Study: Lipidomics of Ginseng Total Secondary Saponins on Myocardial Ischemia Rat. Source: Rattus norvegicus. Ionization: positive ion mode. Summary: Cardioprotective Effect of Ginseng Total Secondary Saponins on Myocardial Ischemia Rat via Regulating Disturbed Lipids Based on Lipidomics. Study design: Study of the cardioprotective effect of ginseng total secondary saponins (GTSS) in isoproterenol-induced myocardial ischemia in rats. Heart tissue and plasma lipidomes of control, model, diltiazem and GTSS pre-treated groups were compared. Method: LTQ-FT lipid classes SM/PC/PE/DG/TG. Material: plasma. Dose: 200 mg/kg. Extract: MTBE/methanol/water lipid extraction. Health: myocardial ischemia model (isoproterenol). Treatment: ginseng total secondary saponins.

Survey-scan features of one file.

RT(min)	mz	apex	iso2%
12.78	825.619	1.0e5	-
12.78	744.590	6.7e4	-
12.80	838.632	9.0e5	13
12.80	796.621	3.5e5	-
12.81	800.616	5.2e5	9
12.81	636.556	8.5e4	-
12.81	758.569	7.7e4	-
12.83	772.621	1.4e5	-
12.86	752.558	1.9e5	-
12.87	762.600	2.2e6	10
12.90	788.615	4.5e6	11
12.90	759.637	3.7e5	-
12.93	850.250	2.2e5	50
12.95	811.668	3.9e6	12
12.95	785.653	8.3e5	12
12.95	814.631	7.1e5	14
12.96	833.651	9.9e4	-
12.99	840.648	1.1e5	-
13.01	696.538	1.8e5	-
13.01	776.616	7.3e4	-
13.01	834.600	4.3e4	-
13.01	812.603	2.8e4	-
13.02	866.663	6.8e4	-
13.02	759.571	3.1e4	-
13.02	806.568	2.3e4	-
13.05	802.631	8.2e4	-
13.07	638.571	2.2e5	-
13.07	780.589	9.8e4	-
13.08	773.653	1.4e5	-
13.08	824.653	1.2e5	-
13.11	663.453	3.1e5	-
13.13	680.479	2.4e6	11
13.13	799.668	6.4e5	20
13.17	731.491	3.4e5	-
13.17	764.574	8.1e4	-
13.19	790.632	4.7e5	12
13.20	610.184	1.4e6	32
13.20	816.647	2.1e5	-
13.20	782.606	5.2e4	-
13.23	813.683	1.0e7	12
13.23	406.842	2.8e5	-
13.23	406.848	4.7e4	-
13.23	814.622	2.6e4	-
13.26	787.669	2.2e6	13
13.26	813.631	1.0e5	-
13.26	813.734	5.5e4	-
13.26	814.734	3.8e4	-
13.26	813.557	3.6e4	-
13.28	835.666	2.6e5	-
13.28	842.662	1.5e5	-
13.28	868.680	6.5e4	-
13.28	813.720	6.5e4	-
13.28	813.614	4.2e4	-
13.28	813.599	3.7e4	-
13.29	924.271	3.4e5	49
13.29	839.701	7.4e4	-
13.29	809.651	5.9e4	-
13.29	813.792	3.2e4	-
13.34	784.666	3.8e4	-
13.35	722.608	3.8e4	-
13.35	810.681	3.6e4	-
13.37	809.622	2.0e5	-
13.37	679.511	1.4e5	-
13.37	815.704	9.7e4	-
13.37	792.596	8.6e4	-
13.37	789.687	4.1e4	-
13.38	808.621	5.3e4	-
13.38	782.569	3.6e4	-
13.40	810.639	4.1e4	-
13.40	878.700	3.7e4	-
13.41	827.700	3.6e5	11
13.41	852.684	8.6e4	-
13.41	801.631	3.8e4	-
13.43	856.678	5.5e4	-
13.44	801.684	4.2e6	12
13.44	823.666	2.0e5	-
13.44	400.842	1.1e5	-
13.49	830.708	5.5e4	-
13.50	798.682	7.4e4	-
13.50	720.592	4.5e4	-
13.52	620.561	8.0e4	-
13.52	894.694	7.6e4	-
13.52	701.493	5.1e4	-
13.52	814.578	5.1e4	-
13.52	403.233	3.6e4	-
13.53	793.599	4.4e4	-
13.53	920.711	4.2e4	-
13.56	870.695	1.0e5	-
13.58	841.715	2.4e5	-
13.58	407.849	1.4e5	-
13.58	647.459	9.0e4	-
13.58	839.688	7.1e4	-
13.59	684.203	1.0e6	27
13.59	816.859	2.3e4	-
13.61	815.698	9.6e6	11
13.61	407.850	2.8e5	-
13.62	853.656	4.5e4	-
13.64	837.682	3.4e5	-
13.64	648.629	1.6e5	-
13.64	622.613	7.4e4	-
